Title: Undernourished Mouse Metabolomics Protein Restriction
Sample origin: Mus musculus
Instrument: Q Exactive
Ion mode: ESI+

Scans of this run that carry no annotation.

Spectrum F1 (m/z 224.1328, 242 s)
224.132: 100.00 | 93.072: 66.55 | 165.058: 41.46
79.056: 24.56 | 121.067: 24.06 | 91.056: 20.56
58.066: 14.53 | 119.051: 10.55 | 60.082: 8.12
113.966: 6.02 | 95.051: 5.84 | 200.976: 4.16
159.972: 3.67 | 155.978: 3.64

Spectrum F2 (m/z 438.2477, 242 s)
147.047: 100.00 | 204.106: 51.61 | 438.247: 42.02
292.207: 27.83 | 72.082: 24.08 | 119.052: 19.76
275.180: 6.30 | 91.056: 6.17 | 203.122: 5.38
274.196: 4.46 | 221.132: 3.99 | 112.114: 2.50
218.121: 2.31

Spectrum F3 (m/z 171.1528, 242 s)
72.046: 100.00 | 171.152: 97.80 | 89.073: 90.33
148.980: 31.23 | 83.087: 28.56 | 89.942: 27.51
55.056: 22.57 | 130.969: 19.91 | 107.952: 11.72
111.083: 8.88 | 71.931: 8.53 | 125.964: 7.90
93.072: 7.56 | 111.046: 6.67

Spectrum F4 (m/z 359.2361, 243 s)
86.098: 100.00 | 200.144: 89.16 | 228.140: 27.49
141.105: 18.73 | 155.121: 17.93 | 183.117: 15.77
69.072: 9.87 | 87.057: 9.52 | 98.026: 7.10
138.095: 6.44 | 96.083: 6.12 | 132.105: 5.76
113.110: 3.80 | 110.026: 3.25

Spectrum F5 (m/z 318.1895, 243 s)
86.098: 100.00 | 188.075: 41.41 | 205.102: 34.35
146.063: 16.65 | 318.188: 13.65 | 69.071: 13.53
123.047: 12.21 | 124.050: 6.35 | 121.067: 5.51
91.056: 4.17 | 118.068: 3.05 | 144.084: 2.71
141.105: 2.49 | 159.096: 2.44

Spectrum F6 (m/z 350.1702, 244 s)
123.047: 100.00 | 205.091: 53.22 | 139.043: 25.81
175.080: 24.66 | 149.064: 21.39 | 161.064: 16.38
297.119: 14.65 | 129.073: 14.47 | 187.081: 14.31
157.069: 13.83 | 137.063: 9.72 | 145.068: 8.86
279.108: 8.71 | 95.052: 8.50

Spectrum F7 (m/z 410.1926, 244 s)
137.064: 100.00 | 345.143: 28.22 | 183.071: 22.86
127.079: 16.00 | 309.121: 9.52 | 155.074: 5.13
167.075: 5.07 | 137.027: 4.92 | 161.064: 4.92
191.076: 4.91 | 327.132: 4.85 | 175.080: 4.28
123.047: 3.64 | 95.052: 3.47

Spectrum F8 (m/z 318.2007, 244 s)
86.099: 100.00 | 123.048: 50.98 | 205.103: 36.16
188.076: 34.96 | 124.051: 33.54 | 121.068: 18.07
69.072: 10.64 | 146.064: 10.44 | 91.057: 8.39
150.067: 6.00 | 133.069: 4.76 | 134.072: 4.51
300.143: 4.02 | 199.821: 3.25

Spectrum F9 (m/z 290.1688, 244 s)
169.091: 100.00 | 227.134: 44.92 | 109.068: 39.23
127.079: 33.84 | 273.141: 31.08 | 101.063: 27.29
111.047: 26.05 | 139.116: 24.61 | 290.168: 23.86
123.084: 22.58 | 121.105: 22.09 | 185.123: 15.91
167.112: 14.00 | 81.072: 11.86

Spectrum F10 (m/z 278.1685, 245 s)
115.079: 100.00 | 97.068: 99.37 | 125.063: 21.28
57.035: 17.74 | 101.063: 16.17 | 69.072: 15.56
55.056: 14.17 | 243.129: 11.28 | 109.068: 10.63
81.072: 10.18 | 165.096: 8.29 | 143.074: 7.62
99.083: 7.30 | 79.056: 6.94

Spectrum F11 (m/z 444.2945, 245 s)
72.083: 100.00 | 214.125: 60.30 | 313.196: 17.40
169.102: 12.76 | 186.129: 12.31 | 86.099: 12.19
231.176: 11.08 | 197.098: 9.23 | 55.056: 8.72
141.106: 6.24 | 200.108: 4.43 | 110.075: 4.30
285.201: 4.28 | 127.090: 3.90

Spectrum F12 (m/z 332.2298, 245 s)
86.099: 100.00 | 173.133: 95.75 | 201.129: 42.04
60.046: 19.42 | 128.111: 9.25 | 203.134: 9.05
259.197: 8.86 | 139.115: 7.71 | 87.058: 7.57
219.140: 7.29 | 132.105: 6.93 | 69.072: 6.68
121.105: 5.28 | 314.119: 4.97

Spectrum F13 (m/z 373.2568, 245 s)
86.099: 100.00 | 132.106: 39.23 | 84.047: 34.81
83.063: 34.69 | 196.150: 34.35 | 355.245: 34.18
197.135: 19.86 | 242.158: 11.73 | 214.162: 10.75
224.147: 9.61 | 129.069: 9.29 | 101.074: 8.81
151.044: 5.29 | 152.112: 5.19

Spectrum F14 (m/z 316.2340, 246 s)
86.099: 100.00 | 157.139: 48.90 | 185.134: 31.15
69.072: 6.95 | 132.106: 5.73 | 203.145: 4.25
139.117: 2.38

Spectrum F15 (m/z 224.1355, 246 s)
224.135: 100.00 | 93.073: 64.84 | 165.060: 33.67
79.057: 19.80 | 121.069: 19.41 | 91.057: 18.31
58.067: 12.62 | 119.053: 7.21 | 60.083: 6.52
105.048: 3.78 | 200.979: 3.78 | 113.967: 3.69
159.974: 3.61 | 95.052: 3.06

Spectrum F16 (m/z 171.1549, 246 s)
171.154: 100.00 | 89.074: 91.80 | 72.047: 89.89
148.982: 30.35 | 55.056: 28.83 | 83.088: 27.93
130.971: 17.64 | 89.943: 16.64 | 111.084: 15.45
107.954: 13.28 | 125.100: 8.62 | 71.932: 7.84
111.047: 6.33 | 69.072: 6.05

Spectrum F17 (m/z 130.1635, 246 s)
130.163: 100.00 | 88.115: 45.73 | 74.026: 11.29
87.007: 10.67 | 74.099: 10.41 | 57.072: 6.76
84.083: 4.61 | 71.932: 3.37 | 89.943: 3.30
84.047: 2.79 | 107.954: 2.18 | 113.967: 2.12
87.002: 1.95 | 109.843: 1.79

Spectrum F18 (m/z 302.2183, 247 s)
86.099: 100.00 | 143.122: 80.57 | 171.118: 28.56
75.058: 14.77 | 132.106: 11.12 | 69.072: 3.41
256.198: 3.07 | 190.876: 2.61

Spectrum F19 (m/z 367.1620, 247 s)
84.083: 100.00 | 367.160: 19.87 | 238.078: 14.11
321.154: 8.34 | 349.149: 6.55 | 221.051: 5.27
56.051: 3.90 | 239.062: 3.18

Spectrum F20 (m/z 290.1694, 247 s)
169.091: 100.00 | 227.135: 47.07 | 101.063: 40.43
127.079: 36.99 | 109.068: 36.91 | 273.142: 31.59
111.047: 29.37 | 121.105: 27.81 | 139.116: 24.16
290.169: 21.08 | 123.084: 18.36 | 81.072: 13.81
167.113: 13.43 | 149.101: 11.84

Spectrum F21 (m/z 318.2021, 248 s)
86.099: 100.00 | 188.077: 54.69 | 167.076: 53.37
205.104: 49.98 | 146.065: 27.76 | 159.097: 23.66
209.088: 18.52 | 301.164: 17.22 | 227.098: 16.21
132.085: 11.68 | 97.068: 11.25 | 144.085: 9.88
109.069: 8.35 | 243.869: 7.53

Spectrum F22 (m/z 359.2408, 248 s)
86.099: 100.00 | 200.146: 87.11 | 228.141: 33.25
155.123: 23.45 | 183.119: 19.27 | 141.107: 18.01
138.096: 12.72 | 87.058: 12.43 | 98.027: 8.42
113.111: 7.12 | 70.031: 7.12 | 132.106: 5.46
325.186: 5.40 | 137.064: 5.15

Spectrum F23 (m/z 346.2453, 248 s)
187.150: 100.00 | 86.099: 84.81 | 215.146: 45.31
74.062: 30.62 | 101.074: 22.47 | 142.127: 13.51
56.052: 9.81 | 143.123: 6.94 | 58.067: 6.78
233.157: 4.76 | 84.047: 4.74 | 167.075: 4.54
132.106: 4.35 | 69.072: 3.67

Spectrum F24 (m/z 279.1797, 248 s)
120.085: 100.00 | 86.099: 85.84 | 149.028: 19.57
219.064: 12.30 | 279.179: 11.85 | 201.053: 8.92
166.091: 8.92 | 103.057: 2.71 | 98.071: 2.22
233.172: 2.15 | 132.106: 2.08

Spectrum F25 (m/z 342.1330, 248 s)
225.119: 100.00 | 307.094: 99.17 | 70.067: 94.29
109.032: 37.06 | 229.161: 33.23 | 209.122: 32.42
227.135: 30.22 | 207.108: 28.71 | 189.097: 26.93
86.099: 23.60 | 161.101: 23.41 | 107.053: 16.36
111.048: 16.16 | 191.113: 15.93

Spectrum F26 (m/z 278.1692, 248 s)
97.068: 100.00 | 115.079: 90.14 | 125.064: 26.20
57.036: 16.09 | 101.063: 15.32 | 55.056: 13.35
69.072: 13.31 | 165.097: 10.94 | 143.075: 10.60
123.084: 9.95 | 109.068: 9.09 | 169.091: 8.26
243.130: 6.80 | 79.057: 6.71

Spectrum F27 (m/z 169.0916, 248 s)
109.068: 100.00 | 81.072: 54.74 | 123.084: 45.65
111.048: 33.98 | 169.092: 14.53 | 127.079: 14.44
79.057: 11.58 | 111.084: 8.56 | 69.036: 7.73
151.080: 5.40 | 141.059: 3.93 | 93.072: 3.91
95.089: 3.88 | 85.067: 3.74

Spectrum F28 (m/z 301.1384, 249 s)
167.075: 100.00 | 209.087: 21.02 | 227.098: 10.56
177.060: 6.49 | 107.052: 5.08 | 137.064: 3.19
149.065: 2.81 | 225.083: 2.64 | 181.091: 2.38
121.069: 2.02

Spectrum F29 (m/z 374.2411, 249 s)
86.099: 100.00 | 215.145: 24.55 | 132.106: 22.77
243.141: 18.82 | 84.047: 16.76 | 197.134: 16.00
129.070: 8.05 | 102.058: 6.41 | 126.026: 5.33
185.134: 4.99 | 107.053: 4.89 | 200.067: 4.79

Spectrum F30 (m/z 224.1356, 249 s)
224.135: 100.00 | 93.073: 67.24 | 165.060: 34.33
121.069: 21.59 | 91.057: 20.76 | 79.057: 19.86
58.067: 14.31 | 119.053: 9.30 | 60.083: 7.76
113.967: 5.86 | 105.048: 4.27 | 141.963: 3.80
155.980: 3.67 | 95.052: 3.60

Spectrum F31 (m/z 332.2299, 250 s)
173.134: 100.00 | 86.099: 80.13 | 201.130: 34.57
60.046: 19.21 | 87.058: 13.89 | 128.111: 10.15
259.197: 5.74 | 132.106: 5.46 | 203.135: 4.74
139.116: 4.00 | 225.082: 3.96 | 121.105: 3.89
297.142: 3.00 | 279.133: 2.60

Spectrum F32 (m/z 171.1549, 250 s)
171.154: 100.00 | 72.047: 86.08 | 89.074: 81.59
83.088: 34.11 | 111.084: 33.11 | 148.982: 30.91
55.056: 25.95 | 125.100: 20.13 | 130.971: 16.97
89.943: 16.83 | 93.073: 15.88 | 69.072: 11.82
153.096: 7.44 | 107.954: 7.29

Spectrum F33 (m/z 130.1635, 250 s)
130.163: 100.00 | 88.115: 40.19 | 74.026: 13.23
87.007: 13.18 | 74.099: 10.88 | 57.072: 8.27
84.083: 5.02 | 71.931: 3.94 | 125.965: 3.74
103.057: 3.60 | 113.968: 3.51 | 107.954: 3.48
84.047: 3.39 | 89.943: 3.16

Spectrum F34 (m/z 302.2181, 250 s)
86.099: 100.00 | 143.122: 68.95 | 171.118: 26.46
132.106: 14.28 | 168.079: 3.08

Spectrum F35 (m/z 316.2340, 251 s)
86.099: 100.00 | 157.138: 45.87 | 185.134: 27.10
132.106: 5.81 | 245.193: 3.56

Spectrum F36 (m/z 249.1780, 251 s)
195.144: 100.00 | 81.072: 71.53 | 213.155: 63.09
93.073: 41.46 | 67.057: 34.64 | 167.148: 32.20
79.057: 29.10 | 97.068: 25.85 | 149.138: 24.74
107.089: 23.93 | 55.056: 23.67 | 135.121: 22.92
177.133: 22.77 | 83.052: 21.48

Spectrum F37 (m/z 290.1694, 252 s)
169.091: 100.00 | 227.135: 48.19 | 109.068: 39.70
127.079: 37.96 | 273.141: 37.94 | 101.063: 30.83
111.048: 29.54 | 290.171: 24.71 | 121.105: 24.62
139.116: 20.64 | 123.084: 20.48 | 167.112: 19.85
185.123: 14.72 | 81.072: 13.75

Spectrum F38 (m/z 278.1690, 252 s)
115.079: 100.00 | 97.068: 89.26 | 125.063: 24.23
57.036: 18.96 | 69.072: 16.28 | 101.063: 15.50
143.075: 11.68 | 55.056: 11.19 | 79.057: 10.67
243.130: 9.91 | 123.084: 8.36 | 109.068: 7.95
165.096: 7.07 | 59.051: 6.15

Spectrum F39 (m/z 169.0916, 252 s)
109.068: 100.00 | 123.084: 44.92 | 81.072: 44.70
111.048: 34.23 | 79.057: 14.81 | 169.092: 12.10
127.079: 11.24 | 69.036: 7.52 | 151.080: 7.06
95.089: 6.41 | 99.084: 4.06 | 67.056: 3.20
116.042: 2.86 | 141.095: 2.45

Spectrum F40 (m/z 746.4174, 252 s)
86.099: 100.00 | 72.083: 23.94 | 300.165: 13.72
102.058: 13.32 | 187.077: 13.12 | 399.237: 9.26
159.081: 8.97 | 141.070: 8.84 | 84.047: 8.35
528.283: 6.17 | 229.126: 6.02 | 132.106: 5.97
69.072: 4.81 | 185.171: 4.73

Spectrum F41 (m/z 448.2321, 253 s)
85.031: 100.00 | 71.051: 71.14 | 129.059: 43.48
147.070: 20.70 | 91.057: 11.88 | 57.035: 11.65
164.097: 8.43 | 83.052: 7.92 | 145.054: 6.41
103.042: 5.96 | 75.046: 5.22 | 86.099: 5.17
309.128: 4.86 | 273.107: 4.73

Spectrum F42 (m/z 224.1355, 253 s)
224.135: 100.00 | 93.073: 76.03 | 165.060: 41.82
91.057: 24.94 | 79.057: 20.96 | 121.069: 20.43
58.067: 12.27 | 60.083: 8.75 | 119.053: 7.88
113.967: 6.04 | 95.052: 5.23 | 200.978: 4.21
105.048: 3.74 | 155.979: 2.77

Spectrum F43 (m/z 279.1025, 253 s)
279.102: 100.00 | 149.028: 67.87 | 219.064: 39.60
201.053: 33.28 | 97.068: 18.96 | 115.079: 14.82
173.057: 8.52 | 57.036: 6.08 | 116.082: 4.73
98.071: 4.44 | 57.072: 4.11 | 55.056: 3.79
81.072: 3.31 | 125.063: 3.23

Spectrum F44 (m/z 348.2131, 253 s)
169.091: 100.00 | 109.068: 80.03 | 123.085: 21.11
81.072: 20.86 | 242.132: 17.37 | 121.068: 16.31
111.048: 15.33 | 101.063: 14.00 | 149.065: 12.72
166.077: 8.65 | 313.175: 8.23 | 187.102: 7.44
331.186: 7.43 | 266.158: 7.23

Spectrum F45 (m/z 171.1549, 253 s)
171.154: 100.00 | 72.047: 99.07 | 89.074: 80.76
111.084: 67.53 | 125.100: 50.54 | 83.088: 46.88
55.056: 36.67 | 148.982: 29.83 | 93.073: 21.78
69.072: 21.31 | 107.089: 18.58 | 130.971: 16.76
89.943: 12.25 | 107.954: 8.97

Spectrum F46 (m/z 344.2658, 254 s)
86.099: 100.00 | 72.083: 49.73 | 185.171: 46.34
213.166: 24.87 | 137.970: 3.78 | 69.072: 3.46
55.056: 3.07 | 85.092: 2.85

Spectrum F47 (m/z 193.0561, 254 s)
193.056: 100.00 | 133.033: 33.64 | 178.032: 19.93
137.064: 9.05 | 122.040: 3.74 | 165.059: 3.06
150.036: 2.58 | 149.065: 2.22 | 105.073: 1.86
105.037: 1.28 | 161.065: 1.20 | 133.069: 0.97
91.057: 0.89 | 77.041: 0.71

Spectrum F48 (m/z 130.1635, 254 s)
130.163: 100.00 | 88.115: 46.17 | 74.026: 13.33
74.099: 13.20 | 57.072: 7.06 | 87.007: 6.06
84.084: 5.65 | 86.099: 3.32 | 113.968: 3.27
103.058: 2.56 | 71.932: 2.24 | 85.067: 1.71
53.984: 1.54

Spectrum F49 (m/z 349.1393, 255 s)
149.064: 100.00 | 151.044: 90.48 | 167.075: 34.38
123.048: 29.05 | 153.059: 26.54 | 178.068: 24.17
137.064: 20.91 | 169.091: 20.56 | 93.036: 19.42
107.053: 17.19 | 121.068: 16.39 | 109.068: 14.87
97.068: 14.59 | 81.072: 14.55

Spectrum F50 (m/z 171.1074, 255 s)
72.047: 100.00 | 89.074: 92.24 | 111.084: 62.94
83.088: 53.91 | 55.056: 43.65 | 125.100: 41.63
93.073: 23.71 | 69.072: 18.27 | 107.089: 15.03
148.982: 12.60 | 130.971: 9.33 | 153.096: 7.80
107.954: 6.42 | 171.107: 6.14

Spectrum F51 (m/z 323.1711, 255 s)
164.076: 100.00 | 182.087: 88.04 | 136.080: 47.34
124.080: 33.91 | 245.052: 5.11 | 254.208: 4.17
203.113: 4.08 | 213.916: 4.06 | 213.274: 3.93
160.048: 3.87 | 87.049: 3.65

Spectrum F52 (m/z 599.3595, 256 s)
70.067: 100.00 | 169.102: 44.21 | 86.099: 42.09
141.107: 40.72 | 371.241: 34.72 | 397.219: 20.78
282.190: 14.66 | 201.129: 13.87 | 510.309: 13.31
203.145: 8.25 | 326.182: 5.68 | 229.125: 5.46
157.139: 4.40 | 254.194: 4.01

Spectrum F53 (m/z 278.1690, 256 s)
97.068: 100.00 | 115.079: 83.35 | 189.118: 32.86
125.064: 26.34 | 55.056: 17.72 | 69.072: 17.65
143.075: 13.96 | 101.063: 13.57 | 97.104: 12.59
57.035: 12.28 | 125.100: 10.36 | 79.057: 10.01
59.051: 9.73 | 109.068: 9.58

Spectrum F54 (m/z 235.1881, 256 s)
86.099: 100.00 | 191.087: 33.01 | 217.104: 30.22
235.188: 23.72 | 147.096: 18.66 | 173.076: 9.25
189.108: 6.59 | 161.113: 5.42 | 145.081: 4.81
118.069: 3.74 | 58.067: 2.66

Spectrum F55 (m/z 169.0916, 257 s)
109.068: 100.00 | 81.072: 60.45 | 123.084: 36.11
111.047: 26.17 | 79.057: 12.16 | 127.079: 7.75
169.091: 5.92 | 69.036: 5.25 | 141.059: 5.05
141.143: 3.33 | 95.088: 3.16 | 81.941: 2.66
109.104: 2.58 | 151.080: 2.53

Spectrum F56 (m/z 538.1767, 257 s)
163.044: 100.00 | 243.004: 58.64 | 405.060: 43.63
199.012: 27.32 | 85.031: 16.67 | 200.992: 15.30
69.036: 12.44 | 86.099: 11.96 | 137.064: 11.35
219.108: 9.67 | 127.043: 8.63 | 182.981: 8.15
162.037: 7.35 | 125.010: 6.75

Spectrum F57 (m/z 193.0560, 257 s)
193.056: 100.00 | 133.033: 38.60 | 178.032: 20.18
137.064: 9.91 | 122.040: 4.05 | 165.060: 3.74
150.036: 3.37 | 149.064: 2.52 | 89.041: 1.03
105.037: 0.80

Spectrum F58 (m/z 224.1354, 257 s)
224.135: 100.00 | 93.073: 69.73 | 165.060: 34.79
121.069: 26.00 | 79.057: 23.61 | 58.067: 13.59
91.057: 13.44 | 60.083: 9.39 | 119.053: 7.71
113.967: 5.14 | 95.052: 4.86 | 155.979: 3.31
141.963: 2.92 | 103.058: 2.86

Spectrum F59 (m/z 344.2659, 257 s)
86.099: 100.00 | 72.083: 90.38 | 185.171: 52.59
213.166: 37.74 | 245.194: 11.52 | 55.056: 6.34
219.144: 3.61 | 137.064: 3.03 | 199.187: 2.57
132.105: 2.22 | 252.875: 2.12 | 187.863: 2.06

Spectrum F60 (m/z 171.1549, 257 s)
72.047: 100.00 | 171.154: 96.88 | 89.074: 78.56
111.084: 62.21 | 125.100: 41.70 | 83.088: 40.87
55.056: 32.50 | 148.982: 31.20 | 107.089: 18.79
93.073: 16.64 | 69.072: 15.87 | 89.943: 15.55
130.970: 15.41 | 107.954: 9.20

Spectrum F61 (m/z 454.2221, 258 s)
327.133: 100.00 | 401.171: 52.64 | 295.106: 48.10
312.108: 33.47 | 419.183: 22.97 | 326.123: 22.52
315.132: 22.18 | 251.078: 13.06 | 161.065: 12.37
252.085: 11.43 | 167.075: 10.20 | 224.090: 8.18
283.106: 7.97 | 267.110: 7.50

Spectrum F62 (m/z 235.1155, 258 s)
235.115: 100.00 | 191.087: 58.40 | 217.104: 55.96
86.099: 30.66 | 147.096: 30.15 | 173.076: 13.43
189.108: 12.76 | 161.112: 9.99 | 145.080: 8.57
118.069: 6.96 | 120.085: 2.24 | 174.084: 2.20
202.080: 1.62 | 146.101: 1.55

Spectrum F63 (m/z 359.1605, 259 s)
137.064: 100.00 | 161.065: 25.61 | 119.053: 23.86
175.081: 22.20 | 91.057: 19.48 | 131.053: 14.94
151.080: 14.40 | 205.092: 13.33 | 187.081: 11.83
105.073: 11.02 | 103.057: 10.87 | 162.073: 10.74
147.048: 9.69 | 149.064: 8.43

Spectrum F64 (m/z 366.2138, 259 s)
173.134: 100.00 | 86.099: 74.02 | 201.130: 37.82
120.085: 24.79 | 60.047: 21.25 | 166.091: 18.21
87.058: 17.79 | 128.111: 7.82 | 97.068: 3.22
207.120: 2.46 | 149.065: 2.19 | 123.048: 2.15

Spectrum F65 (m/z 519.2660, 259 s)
272.136: 100.00 | 123.048: 17.57 | 382.176: 16.54
138.096: 16.16 | 519.266: 9.83 | 107.052: 9.25
154.091: 6.68 | 288.131: 6.20 | 254.126: 5.73
137.064: 5.72 | 120.084: 3.93 | 94.068: 3.44
212.114: 3.22 | 86.099: 2.84

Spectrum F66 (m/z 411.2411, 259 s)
180.108: 100.00 | 138.096: 53.76 | 274.152: 46.36
107.052: 28.47 | 168.107: 16.39 | 108.084: 14.54
305.195: 7.36 | 411.240: 5.63 | 120.085: 4.87
162.096: 3.79 | 214.129: 3.57 | 121.092: 2.69
123.071: 2.28 | 79.057: 2.01

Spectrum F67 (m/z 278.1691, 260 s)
97.068: 100.00 | 115.079: 79.39 | 125.064: 29.79
55.056: 13.72 | 123.084: 13.22 | 57.036: 12.01
69.072: 11.36 | 101.063: 11.05 | 143.075: 10.90
215.134: 10.86 | 79.057: 9.13 | 109.068: 8.65
169.091: 8.31 | 81.073: 7.75

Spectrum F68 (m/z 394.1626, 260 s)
137.064: 100.00 | 341.112: 45.85 | 119.053: 23.71
359.125: 22.97 | 205.056: 20.04 | 147.049: 17.97
313.117: 17.36 | 91.057: 14.66 | 161.065: 14.23
151.080: 13.33 | 131.053: 13.13 | 179.076: 12.84
175.081: 9.41 | 151.044: 9.16

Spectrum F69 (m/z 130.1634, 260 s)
130.163: 100.00 | 88.115: 54.39 | 74.026: 18.55
87.007: 12.35 | 74.099: 12.09 | 57.072: 8.73
84.083: 5.43 | 113.967: 4.95 | 89.943: 4.40
84.047: 4.39 | 78.001: 4.06 | 103.057: 3.99
85.068: 3.55 | 71.931: 2.98

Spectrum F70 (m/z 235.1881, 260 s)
191.087: 100.00 | 86.099: 97.81 | 217.104: 90.84
147.096: 48.01 | 173.076: 21.90 | 235.188: 19.76
189.108: 17.82 | 161.112: 16.73 | 145.080: 13.54
118.069: 12.18 | 175.081: 4.39 | 58.067: 3.72
146.101: 3.55 | 174.084: 3.15

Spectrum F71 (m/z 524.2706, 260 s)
72.083: 100.00 | 203.091: 53.81 | 104.056: 43.04
175.096: 37.60 | 120.084: 33.81 | 166.092: 26.61
130.073: 25.90 | 322.185: 21.98 | 302.163: 19.84
56.051: 14.86 | 70.067: 14.77 | 223.114: 14.17
143.122: 9.29 | 55.056: 9.25

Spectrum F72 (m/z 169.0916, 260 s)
109.068: 100.00 | 81.072: 60.21 | 123.084: 33.25
111.048: 19.07 | 79.057: 13.45 | 169.091: 6.43
127.079: 6.23 | 95.089: 5.09 | 69.036: 3.59
151.080: 3.35 | 141.059: 2.77 | 55.056: 2.59
53.041: 2.10 | 141.144: 2.10

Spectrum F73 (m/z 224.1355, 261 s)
224.135: 100.00 | 93.073: 62.74 | 165.060: 37.89
79.057: 21.91 | 121.069: 21.13 | 91.057: 19.91
58.067: 14.25 | 119.053: 7.22 | 126.026: 6.89
60.083: 6.60 | 71.051: 5.15 | 113.967: 4.14
95.052: 3.35 | 105.048: 3.10

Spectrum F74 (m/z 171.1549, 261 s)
72.047: 100.00 | 171.155: 96.63 | 89.074: 85.74
111.084: 69.19 | 125.100: 56.05 | 83.088: 48.19
55.056: 40.21 | 148.982: 24.51 | 93.073: 21.08
69.072: 19.29 | 107.089: 19.25 | 130.971: 14.84
89.943: 12.98 | 153.096: 12.08

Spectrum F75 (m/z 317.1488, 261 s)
299.137: 100.00 | 137.064: 65.43 | 281.126: 40.97
267.110: 31.64 | 266.102: 14.38 | 163.081: 13.04
207.087: 12.68 | 125.064: 11.36 | 161.065: 11.18
179.090: 10.93 | 175.081: 10.49 | 162.073: 10.30
235.082: 9.28 | 224.090: 8.51

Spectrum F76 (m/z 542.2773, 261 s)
137.064: 100.00 | 327.170: 27.73 | 163.080: 27.05
295.141: 14.99 | 133.069: 14.23 | 131.053: 9.64
103.058: 6.68 | 151.080: 4.96 | 122.040: 4.63
145.069: 4.18 | 345.181: 3.62 | 70.068: 3.29
135.085: 3.23 | 203.112: 3.16

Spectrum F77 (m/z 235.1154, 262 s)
86.099: 100.00 | 235.116: 20.95 | 217.104: 12.83
191.088: 10.30 | 175.081: 7.84 | 147.096: 5.18
58.067: 4.11 | 189.108: 3.13 | 173.076: 2.56
129.074: 2.20 | 145.081: 2.10

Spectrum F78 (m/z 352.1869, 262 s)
299.137: 100.00 | 137.064: 62.50 | 281.126: 27.73
317.148: 26.51 | 163.081: 24.91 | 267.110: 24.69
125.063: 8.39 | 175.081: 7.84 | 266.101: 7.51
162.073: 7.24 | 167.076: 7.03 | 207.087: 6.88
161.064: 6.74 | 131.053: 6.65

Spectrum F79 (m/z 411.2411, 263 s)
180.107: 100.00 | 138.096: 23.16 | 274.152: 15.42
107.052: 13.29 | 305.195: 8.94 | 168.107: 5.82
411.240: 4.85 | 108.084: 4.64 | 120.085: 4.39
162.096: 2.49 | 121.092: 2.28

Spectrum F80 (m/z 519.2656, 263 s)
272.136: 100.00 | 138.096: 27.86 | 382.177: 27.00
123.048: 18.82 | 519.266: 15.10 | 107.053: 12.23
154.091: 9.77 | 288.132: 8.17 | 254.125: 6.05
212.113: 5.34 | 260.136: 4.69 | 136.080: 4.63
276.132: 3.49 | 257.112: 2.90

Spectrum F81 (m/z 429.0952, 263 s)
125.027: 100.00 | 429.094: 91.16 | 97.031: 45.80
277.042: 43.65 | 123.048: 38.84 | 153.023: 38.57
165.024: 30.96 | 287.064: 21.42 | 411.085: 18.42
113.027: 15.48 | 305.074: 12.87 | 259.067: 12.26
149.028: 11.89 | 86.099: 8.23

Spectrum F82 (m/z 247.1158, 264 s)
159.097: 100.00 | 188.076: 79.98 | 201.109: 64.65
130.069: 44.43 | 146.064: 40.11 | 132.085: 32.57
205.104: 20.75 | 170.066: 15.01 | 118.069: 13.61
187.092: 12.27 | 144.085: 10.77 | 142.069: 7.78
229.105: 6.27 | 202.005: 4.06

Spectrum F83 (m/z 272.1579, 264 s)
111.048: 100.00 | 255.130: 47.39 | 167.112: 36.04
209.124: 14.67 | 237.119: 13.43 | 139.116: 10.60
191.112: 9.63 | 109.068: 9.31 | 121.105: 8.42
219.109: 8.11 | 123.120: 6.02 | 173.101: 5.69
255.106: 5.54 | 149.101: 5.46

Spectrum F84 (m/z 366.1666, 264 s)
123.048: 100.00 | 149.064: 61.08 | 121.069: 34.40
167.075: 15.03 | 137.064: 4.32 | 55.020: 3.74
93.073: 3.50 | 103.058: 2.77 | 101.063: 2.19

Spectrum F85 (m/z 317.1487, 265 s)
299.136: 100.00 | 137.064: 60.06 | 281.125: 31.64
267.109: 25.51 | 163.080: 14.56 | 97.067: 13.17
266.102: 11.46 | 161.064: 11.38 | 125.064: 10.26
207.086: 10.10 | 179.091: 9.77 | 221.103: 9.36
178.083: 8.52 | 205.144: 8.37

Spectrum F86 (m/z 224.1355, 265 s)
224.135: 100.00 | 93.073: 68.55 | 165.060: 32.15
79.057: 20.91 | 91.057: 19.92 | 121.069: 19.85
58.067: 12.89 | 119.053: 9.83 | 60.083: 6.40
71.051: 4.08 | 113.967: 3.89 | 95.052: 3.33
126.026: 2.68 | 53.041: 2.61

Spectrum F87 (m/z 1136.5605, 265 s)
70.067: 100.00 | 155.086: 59.67 | 284.133: 47.85
72.083: 26.29 | 127.091: 26.22 | 86.099: 25.59
84.047: 11.07 | 102.058: 10.52 | 397.218: 8.77
256.137: 6.08 | 186.130: 5.80 | 369.223: 5.71
197.135: 5.17 | 312.164: 5.11

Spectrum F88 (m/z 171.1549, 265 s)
72.047: 100.00 | 89.074: 81.54 | 171.154: 72.66
111.084: 64.89 | 125.100: 52.49 | 83.088: 52.39
55.056: 40.89 | 93.073: 26.42 | 148.982: 19.45
69.072: 18.92 | 107.089: 17.41 | 130.971: 12.54
153.095: 9.33 | 89.943: 7.76

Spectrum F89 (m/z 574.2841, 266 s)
397.176: 100.00 | 137.064: 42.26 | 273.121: 17.57
147.049: 10.84 | 213.097: 9.53 | 175.081: 8.78
243.109: 8.48 | 187.081: 7.65 | 379.166: 5.67
159.086: 5.33 | 86.099: 4.97 | 354.158: 4.83
198.075: 4.82 | 119.053: 4.78

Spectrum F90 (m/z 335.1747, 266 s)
205.107: 100.00 | 128.075: 65.19 | 317.163: 37.50
149.079: 20.74 | 72.047: 19.64 | 57.036: 14.98
102.040: 13.53 | 132.052: 13.12 | 78.040: 12.31
86.063: 10.80 | 159.063: 9.33 | 117.040: 8.99
114.041: 7.26 | 142.090: 5.69

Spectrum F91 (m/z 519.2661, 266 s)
272.136: 100.00 | 138.096: 48.71 | 382.176: 42.41
123.048: 22.45 | 519.265: 19.59 | 107.052: 17.25
288.132: 15.86 | 154.091: 12.59 | 254.125: 8.92
94.068: 7.23 | 212.113: 6.49 | 260.137: 6.41
136.080: 5.69 | 166.091: 4.67
